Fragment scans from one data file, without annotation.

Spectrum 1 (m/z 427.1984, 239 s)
质荷比 & 相对强度 \\
55.0536 & 642 \\
85.0296 & 999 \\
104.1052 & 762 \\
171.0816 & 507 \\
199.1085 & 572 \\
211.1074 & 668 \\
249.0952 & 525 \\
267.1381 & 665 \\
281.1492 & 525 \\
288.1424 & 640 \\

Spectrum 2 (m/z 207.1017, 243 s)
质荷比 & 相对强度 \\
58.9957 & 642 \\
65.0387 & 707 \\
91.0550 & 698 \\
105.0597 & 850 \\
105.0701 & 999 \\
113.0213 & 871 \\
120.0806 & 551 \\
121.0624 & 712 \\
154.1103 & 930 \\
175.0400 & 558 \\

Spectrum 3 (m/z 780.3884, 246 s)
质荷比 & 相对强度 \\
74.0600 & 50 \\
243.1098 & 120 \\
295.1432 & 45 \\
326.1733 & 67 \\
332.1703 & 45 \\
340.1672 & 46 \\
437.2145 & 508 \\
452.1671 & 73 \\
718.2056 & 64 \\
780.3866 & 999 \\

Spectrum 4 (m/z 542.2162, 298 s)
质荷比 & 相对强度 \\
72.0804 & 137 \\
104.1077 & 40 \\
137.0611 & 85 \\
250.1445 & 478 \\
267.1698 & 142 \\
445.2338 & 999 \\
482.0872 & 36 \\
525.1903 & 551 \\
525.2667 & 36 \\
542.2141 & 65 \\

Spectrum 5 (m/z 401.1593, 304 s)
质荷比 & 相对强度 \\
71.0679 & 409 \\
84.0805 & 367 \\
86.0952 & 324 \\
89.0407 & 407 \\
104.0532 & 357 \\
140.0728 & 280 \\
293.1562 & 270 \\
315.0867 & 284 \\
337.2613 & 294 \\
383.1508 & 999 \\

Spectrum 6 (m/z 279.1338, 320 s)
质荷比 & 相对强度 \\
42.0341 & 999 \\
79.0541 & 393 \\
107.0863 & 710 \\
120.0447 & 522 \\
136.0750 & 224 \\
149.0233 & 437 \\
149.0713 & 198 \\
155.0849 & 238 \\
187.1250 & 158 \\
233.1303 & 627 \\

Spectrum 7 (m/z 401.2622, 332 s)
质荷比 & 相对强度 \\
43.0535 & 209 \\
45.0335 & 999 \\
72.0803 & 208 \\
89.0599 & 382 \\
133.0856 & 377 \\
150.0170 & 195 \\
159.0913 & 454 \\
188.0708 & 304 \\
384.2368 & 450 \\
401.2657 & 190 \\

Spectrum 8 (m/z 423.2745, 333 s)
质荷比 & 相对强度 \\
45.0336 & 999 \\
73.0282 & 58 \\
87.0445 & 39 \\
89.0600 & 403 \\
124.0802 & 50 \\
133.0862 & 208 \\
177.1122 & 92 \\
221.1396 & 49 \\
406.2490 & 135 \\
414.7626 & 125 \\

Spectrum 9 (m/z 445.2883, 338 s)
质荷比 & 相对强度 \\
45.0333 & 999 \\
73.0280 & 45 \\
80.0531 & 83 \\
89.0595 & 650 \\
133.0858 & 344 \\
155.0981 & 52 \\
177.1119 & 123 \\
221.1361 & 40 \\
428.2627 & 303 \\
436.7758 & 238 \\

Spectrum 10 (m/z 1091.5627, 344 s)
质荷比 & 相对强度 \\
191.1796 & 289 \\
421.3434 & 999 \\
423.3556 & 288 \\
439.3544 & 305 \\
439.3627 & 875 \\
457.3720 & 535 \\
735.4577 & 282 \\
753.4731 & 319 \\
765.4369 & 451 \\
783.4553 & 755 \\

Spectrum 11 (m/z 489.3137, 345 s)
质荷比 & 相对强度 \\
45.0336 & 999 \\
87.0439 & 108 \\
89.0601 & 778 \\
102.0676 & 92 \\
133.0865 & 240 \\
177.1124 & 155 \\
199.1266 & 95 \\
472.2868 & 112 \\
480.8040 & 248 \\
489.3163 & 179 \\

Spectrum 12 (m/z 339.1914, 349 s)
质荷比 & 相对强度 \\
82.0510 & 209 \\
126.0593 & 217 \\
126.0894 & 258 \\
130.0485 & 195 \\
136.0761 & 292 \\
164.0711 & 699 \\
182.0821 & 999 \\
194.0805 & 218 \\
267.1667 & 185 \\
339.1896 & 478 \\

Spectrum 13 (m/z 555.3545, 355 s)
质荷比 & 相对强度 \\
45.0335 & 999 \\
80.0542 & 71 \\
89.0595 & 709 \\
133.0864 & 387 \\
155.0995 & 62 \\
177.1124 & 205 \\
199.1245 & 83 \\
221.1385 & 87 \\
546.8413 & 342 \\
555.3550 & 393 \\

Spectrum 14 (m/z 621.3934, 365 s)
质荷比 & 相对强度 \\
45.0335 & 691 \\
73.0274 & 131 \\
87.0439 & 63 \\
89.0593 & 767 \\
131.0706 & 68 \\
133.0857 & 458 \\
177.1125 & 81 \\
221.1385 & 168 \\
612.8808 & 412 \\
621.3915 & 999 \\

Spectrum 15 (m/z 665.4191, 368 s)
质荷比 & 相对强度 \\
45.0334 & 999 \\
87.0439 & 151 \\
89.0599 & 749 \\
117.0915 & 75 \\
124.0823 & 100 \\
133.0859 & 466 \\
177.1120 & 184 \\
221.1384 & 148 \\
656.9080 & 170 \\
665.4186 & 804 \\

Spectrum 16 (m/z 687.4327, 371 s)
质荷比 & 相对强度 \\
45.0336 & 896 \\
80.0543 & 111 \\
87.0436 & 138 \\
89.0597 & 776 \\
102.0669 & 145 \\
133.0860 & 599 \\
177.1128 & 240 \\
221.1379 & 145 \\
678.9196 & 193 \\
687.4315 & 999 \\

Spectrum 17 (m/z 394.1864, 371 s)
质荷比 & 相对强度 \\
71.0847 & 56 \\
93.0687 & 43 \\
119.0859 & 70 \\
137.0598 & 999 \\
173.1168 & 71 \\
181.0872 & 260 \\
254.1132 & 53 \\
267.1135 & 74 \\
305.2490 & 42 \\
345.1465 & 46 \\

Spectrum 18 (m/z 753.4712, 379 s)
质荷比 & 相对强度 \\
45.0332 & 207 \\
73.0650 & 115 \\
89.0595 & 222 \\
113.0599 & 52 \\
133.0855 & 245 \\
133.0882 & 69 \\
177.1117 & 100 \\
265.1645 & 62 \\
744.9579 & 143 \\
753.4720 & 999 \\

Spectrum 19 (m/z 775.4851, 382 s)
质荷比 & 相对强度 \\
45.0335 & 566 \\
73.0289 & 246 \\
87.0450 & 442 \\
89.0595 & 234 \\
124.0816 & 158 \\
131.0725 & 158 \\
133.0875 & 172 \\
177.1125 & 175 \\
766.9683 & 196 \\
775.4845 & 999 \\

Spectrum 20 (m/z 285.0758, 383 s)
质荷比 & 相对强度 \\
43.0172 & 125 \\
95.0507 & 117 \\
95.0866 & 91 \\
154.0638 & 102 \\
168.0583 & 160 \\
213.0530 & 199 \\
225.1598 & 93 \\
229.0882 & 79 \\
270.0524 & 209 \\
285.0752 & 999 \\

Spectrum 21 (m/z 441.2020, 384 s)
质荷比 & 相对强度 \\
69.0703 & 132 \\
95.0501 & 106 \\
133.0644 & 136 \\
145.0284 & 457 \\
145.0756 & 109 \\
177.0549 & 999 \\
248.1286 & 152 \\
265.1533 & 498 \\
294.2424 & 139 \\
441.1986 & 549 \\

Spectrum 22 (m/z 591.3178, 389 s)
质荷比 & 相对强度 \\
73.0645 & 154 \\
80.0542 & 207 \\
89.0615 & 144 \\
117.0925 & 124 \\
271.1425 & 124 \\
299.1411 & 115 \\
343.1678 & 380 \\
466.2332 & 523 \\
574.3671 & 155 \\
591.3187 & 999 \\

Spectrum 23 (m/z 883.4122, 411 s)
质荷比 & 相对强度 \\
72.0807 & 68 \\
115.0905 & 85 \\
267.1680 & 51 \\
319.0562 & 56 \\
351.0845 & 115 \\
352.2625 & 93 \\
422.1562 & 67 \\
439.1833 & 144 \\
617.2539 & 219 \\
883.4145 & 999 \\

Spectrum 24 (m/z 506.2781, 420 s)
质荷比 & 相对强度 \\
121.1031 & 195 \\
132.0759 & 199 \\
223.1517 & 205 \\
231.1750 & 173 \\
337.2535 & 181 \\
355.2656 & 669 \\
373.2733 & 999 \\
375.2102 & 193 \\
471.3123 & 369 \\
506.2757 & 280 \\

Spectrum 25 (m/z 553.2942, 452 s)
质荷比 & 相对强度 \\
41.0388 & 99 \\
43.0180 & 86 \\
60.0803 & 129 \\
147.0433 & 106 \\
148.0966 & 82 \\
206.0657 & 115 \\
331.1857 & 79 \\
393.0934 & 95 \\
536.3445 & 191 \\
553.2930 & 999 \\

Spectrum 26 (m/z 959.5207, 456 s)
质荷比 & 相对强度 \\
163.0604 & 191 \\
219.1746 & 152 \\
405.3506 & 217 \\
423.3594 & 446 \\
423.3691 & 152 \\
441.3756 & 160 \\
599.3943 & 172 \\
617.3992 & 198 \\
822.7682 & 163 \\
959.5190 & 999 \\

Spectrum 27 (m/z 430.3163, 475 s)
质荷比 & 相对强度 \\
58.0651 & 169 \\
79.0522 & 85 \\
85.0289 & 173 \\
173.1337 & 106 \\
185.1347 & 105 \\
189.1645 & 87 \\
291.2288 & 151 \\
293.2246 & 82 \\
353.2340 & 171 \\
430.3175 & 999 \\

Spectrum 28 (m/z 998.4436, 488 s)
质荷比 & 相对强度 \\
87.0439 & 730 \\
103.0387 & 526 \\
173.0813 & 359 \\
178.0562 & 191 \\
189.0766 & 927 \\
275.1164 & 312 \\
361.1474 & 256 \\
794.8007 & 147 \\
963.4083 & 157 \\
998.4443 & 999 \\

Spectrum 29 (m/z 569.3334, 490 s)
质荷比 & 相对强度 \\
44.0506 & 160 \\
86.0963 & 346 \\
116.0705 & 542 \\
200.1067 & 800 \\
229.1522 & 179 \\
229.1581 & 253 \\
313.1914 & 520 \\
341.1854 & 999 \\
454.2715 & 862 \\
569.3278 & 284 \\

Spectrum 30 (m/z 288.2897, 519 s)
质荷比 & 相对强度 \\
41.0385 & 485 \\
42.0331 & 175 \\
43.0540 & 371 \\
57.0695 & 138 \\
58.0653 & 103 \\
88.0750 & 184 \\
123.1187 & 100 \\
189.0887 & 150 \\
207.1024 & 101 \\
288.2898 & 999 \\

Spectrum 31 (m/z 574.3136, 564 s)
质荷比 & 相对强度 \\
41.0381 & 96 \\
43.0175 & 71 \\
67.0548 & 67 \\
79.0550 & 97 \\
117.0694 & 93 \\
121.1021 & 130 \\
129.0683 & 69 \\
227.0666 & 75 \\
311.2350 & 75 \\
385.2731 & 999 \\

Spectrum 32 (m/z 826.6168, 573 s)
质荷比 & 相对强度 \\
106.0495 & 114 \\
145.0609 & 65 \\
163.0734 & 30 \\
312.2527 & 310 \\
365.2836 & 21 \\
381.2763 & 36 \\
399.2849 & 225 \\
417.2964 & 999 \\
433.3444 & 31 \\
809.5879 & 86 \\

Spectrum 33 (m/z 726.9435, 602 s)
质荷比 & 相对强度 \\
45.0334 & 217 \\
57.0697 & 54 \\
71.0855 & 151 \\
85.1014 & 71 \\
89.0591 & 355 \\
133.0856 & 131 \\
177.1118 & 74 \\
247.2084 & 43 \\
669.9450 & 125 \\
678.4539 & 999 \\

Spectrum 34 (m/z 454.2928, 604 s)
质荷比 & 相对强度 \\
44.0492 & 999 \\
95.0852 & 128 \\
123.1204 & 127 \\
149.1324 & 157 \\
171.1175 & 163 \\
222.1353 & 137 \\
313.2753 & 198 \\
372.0023 & 146 \\
436.2811 & 211 \\
454.2938 & 536 \\

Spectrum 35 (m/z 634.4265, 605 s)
质荷比 & 相对强度 \\
45.0334 & 889 \\
71.0852 & 125 \\
80.0550 & 112 \\
87.0442 & 160 \\
89.0597 & 999 \\
133.0862 & 515 \\
177.1132 & 152 \\
265.1653 & 112 \\
625.9173 & 324 \\
634.4263 & 675 \\

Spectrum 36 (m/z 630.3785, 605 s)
质荷比 & 相对强度 \\
45.0331 & 127 \\
71.0853 & 79 \\
80.0546 & 101 \\
89.0593 & 265 \\
121.0645 & 58 \\
133.0868 & 56 \\
581.8780 & 49 \\
590.4015 & 999 \\
590.9194 & 99 \\
630.3691 & 65 \\

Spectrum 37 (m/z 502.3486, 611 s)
质荷比 & 相对强度 \\
45.0333 & 999 \\
71.0859 & 193 \\
85.1012 & 146 \\
87.0431 & 107 \\
89.0594 & 745 \\
133.0860 & 422 \\
177.1126 & 219 \\
221.1388 & 124 \\
493.8354 & 450 \\
502.3487 & 167 \\

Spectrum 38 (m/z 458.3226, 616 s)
质荷比 & 相对强度 \\
45.0337 & 999 \\
71.0852 & 276 \\
87.0443 & 214 \\
89.0596 & 490 \\
133.0852 & 252 \\
235.1320 & 215 \\
283.1766 & 244 \\
308.7245 & 237 \\
352.7537 & 294 \\
449.8073 & 612 \\

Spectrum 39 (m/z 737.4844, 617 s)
质荷比 & 相对强度 \\
45.0332 & 224 \\
57.0696 & 86 \\
71.0855 & 72 \\
87.0442 & 107 \\
89.0594 & 213 \\
133.0857 & 203 \\
177.1111 & 82 \\
243.1506 & 75 \\
728.4601 & 102 \\
737.4838 & 999 \\

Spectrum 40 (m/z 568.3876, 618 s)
质荷比 & 相对强度 \\
45.0332 & 351 \\
87.0445 & 618 \\
89.0598 & 880 \\
133.0849 & 397 \\
217.1924 & 191 \\
283.1760 & 235 \\
344.2135 & 207 \\
559.8661 & 237 \\
564.6239 & 256 \\
568.3870 & 999 \\

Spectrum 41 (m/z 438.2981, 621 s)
质荷比 & 相对强度 \\
44.0492 & 999 \\
98.9840 & 112 \\
113.0813 & 78 \\
123.1174 & 105 \\
125.0025 & 125 \\
266.2863 & 218 \\
284.2964 & 251 \\
329.2472 & 89 \\
420.2885 & 75 \\
438.2997 & 706 \\

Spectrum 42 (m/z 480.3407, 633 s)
质荷比 & 相对强度 \\
57.0726 & 205 \\
104.1084 & 999 \\
125.0002 & 620 \\
133.0993 & 259 \\
137.0933 & 185 \\
165.0893 & 239 \\
166.0914 & 249 \\
184.0680 & 536 \\
308.2792 & 217 \\
444.3196 & 265 \\

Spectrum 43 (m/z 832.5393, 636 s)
质荷比 & 相对强度 \\
45.0333 & 208 \\
71.0852 & 63 \\
85.1011 & 40 \\
87.0439 & 73 \\
89.0596 & 238 \\
133.0860 & 144 \\
177.1124 & 47 \\
247.2060 & 29 \\
824.0317 & 60 \\
832.5463 & 999 \\

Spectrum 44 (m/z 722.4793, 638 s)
质荷比 & 相对强度 \\
45.0334 & 340 \\
57.0697 & 59 \\
71.0854 & 101 \\
73.0649 & 46 \\
87.0441 & 80 \\
89.0596 & 341 \\
133.0861 & 187 \\
177.1124 & 53 \\
713.9656 & 120 \\
722.4803 & 999 \\

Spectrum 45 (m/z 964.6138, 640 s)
质荷比 & 相对强度 \\
45.0335 & 149 \\
71.0852 & 42 \\
73.0642 & 73 \\
80.0558 & 40 \\
89.0605 & 88 \\
113.0590 & 44 \\
177.1095 & 45 \\
199.1232 & 39 \\
956.6171 & 64 \\
964.6234 & 999 \\

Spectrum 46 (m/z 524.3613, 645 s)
质荷比 & 相对强度 \\
44.0489 & 140 \\
45.0332 & 999 \\
57.0696 & 247 \\
71.0850 & 523 \\
89.0593 & 378 \\
121.0659 & 165 \\
133.0874 & 210 \\
452.7748 & 157 \\
516.3493 & 224 \\
524.3613 & 426 \\

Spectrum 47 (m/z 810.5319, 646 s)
质荷比 & 相对强度 \\
45.0336 & 300 \\
57.0700 & 32 \\
71.0852 & 37 \\
73.0644 & 46 \\
87.0442 & 79 \\
89.0596 & 262 \\
133.0869 & 127 \\
291.2330 & 36 \\
802.0187 & 76 \\
810.5307 & 999 \\

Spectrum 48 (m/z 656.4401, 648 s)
质荷比 & 相对强度 \\
45.0334 & 386 \\
57.0697 & 71 \\
71.0853 & 140 \\
87.0439 & 87 \\
89.0596 & 354 \\
133.0860 & 202 \\
177.1123 & 77 \\
291.2320 & 64 \\
647.9279 & 138 \\
656.4410 & 999 \\

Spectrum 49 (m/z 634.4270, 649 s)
质荷比 & 相对强度 \\
45.0334 & 474 \\
57.0697 & 84 \\
71.0853 & 152 \\
85.1012 & 79 \\
87.0441 & 95 \\
89.0596 & 405 \\
133.0858 & 196 \\
177.1118 & 91 \\
625.9135 & 175 \\
634.4265 & 999 \\

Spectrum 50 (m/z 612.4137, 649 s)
质荷比 & 相对强度 \\
45.0335 & 518 \\
57.0698 & 109 \\
71.0854 & 193 \\
85.1011 & 97 \\
87.0441 & 98 \\
89.0597 & 447 \\
133.0860 & 232 \\
177.1125 & 108 \\
603.8996 & 242 \\
612.4136 & 999 \\

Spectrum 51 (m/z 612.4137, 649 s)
质荷比 & 相对强度 \\
45.0335 & 518 \\
57.0698 & 109 \\
71.0854 & 193 \\
85.1011 & 97 \\
87.0441 & 98 \\
89.0597 & 447 \\
133.0860 & 232 \\
177.1125 & 108 \\
603.8996 & 242 \\
612.4136 & 999 \\

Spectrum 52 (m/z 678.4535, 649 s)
质荷比 & 相对强度 \\
45.0334 & 324 \\
57.0697 & 53 \\
71.0853 & 86 \\
87.0439 & 72 \\
89.0596 & 339 \\
133.0857 & 168 \\
177.1124 & 63 \\
291.2318 & 65 \\
669.9393 & 136 \\
678.4530 & 999 \\

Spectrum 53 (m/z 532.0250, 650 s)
质荷比 & 相对强度 \\
45.0336 & 999 \\
57.0700 & 228 \\
71.0860 & 251 \\
85.1013 & 177 \\
87.0447 & 181 \\
89.0598 & 496 \\
133.0859 & 247 \\
342.3090 & 772 \\
526.0165 & 296 \\
526.3495 & 196 \\

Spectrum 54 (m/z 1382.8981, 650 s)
质荷比 & 相对强度 \\
45.0340 & 370 \\
131.0722 & 210 \\
133.0875 & 133 \\
175.1005 & 999 \\
247.2061 & 116 \\
291.2299 & 198 \\
487.3123 & 120 \\
608.4167 & 190 \\
663.4193 & 259 \\
900.6491 & 240 \\

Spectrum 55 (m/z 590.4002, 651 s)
质荷比 & 相对强度 \\
45.0334 & 599 \\
57.0697 & 120 \\
71.0854 & 208 \\
85.1010 & 105 \\
87.0440 & 100 \\
89.0598 & 489 \\
133.0859 & 281 \\
177.1120 & 142 \\
581.8873 & 317 \\
590.4001 & 999 \\

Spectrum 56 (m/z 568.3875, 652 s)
质荷比 & 相对强度 \\
45.0333 & 774 \\
57.0698 & 209 \\
71.0854 & 316 \\
85.1010 & 176 \\
87.0439 & 150 \\
89.0596 & 570 \\
133.0859 & 265 \\
177.1121 & 134 \\
559.8743 & 418 \\
568.3876 & 999 \\

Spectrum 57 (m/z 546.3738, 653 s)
质荷比 & 相对强度 \\
45.0335 & 999 \\
57.0698 & 226 \\
71.0854 & 404 \\
85.1009 & 266 \\
89.0598 & 771 \\
121.0650 & 173 \\
133.0862 & 420 \\
177.1129 & 196 \\
537.8616 & 730 \\
546.3746 & 877 \\

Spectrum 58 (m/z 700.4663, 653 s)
质荷比 & 相对强度 \\
45.0335 & 360 \\
71.0854 & 97 \\
87.0443 & 60 \\
89.0596 & 334 \\
133.0864 & 207 \\
177.1118 & 65 \\
221.1394 & 56 \\
291.2314 & 66 \\
691.9535 & 108 \\
700.4666 & 999 \\

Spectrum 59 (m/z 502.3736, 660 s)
质荷比 & 相对强度 \\
45.0333 & 999 \\
57.0694 & 279 \\
71.0853 & 477 \\
89.0592 & 681 \\
121.0647 & 283 \\
133.0864 & 416 \\
359.2055 & 272 \\
485.3476 & 312 \\
493.8354 & 454 \\
502.3732 & 453 \\

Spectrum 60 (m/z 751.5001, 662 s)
质荷比 & 相对强度 \\
45.0335 & 205 \\
85.1017 & 73 \\
87.0439 & 65 \\
89.0601 & 302 \\
121.0658 & 40 \\
133.0858 & 69 \\
177.1133 & 74 \\
305.2472 & 56 \\
742.9855 & 110 \\
751.5000 & 999 \\
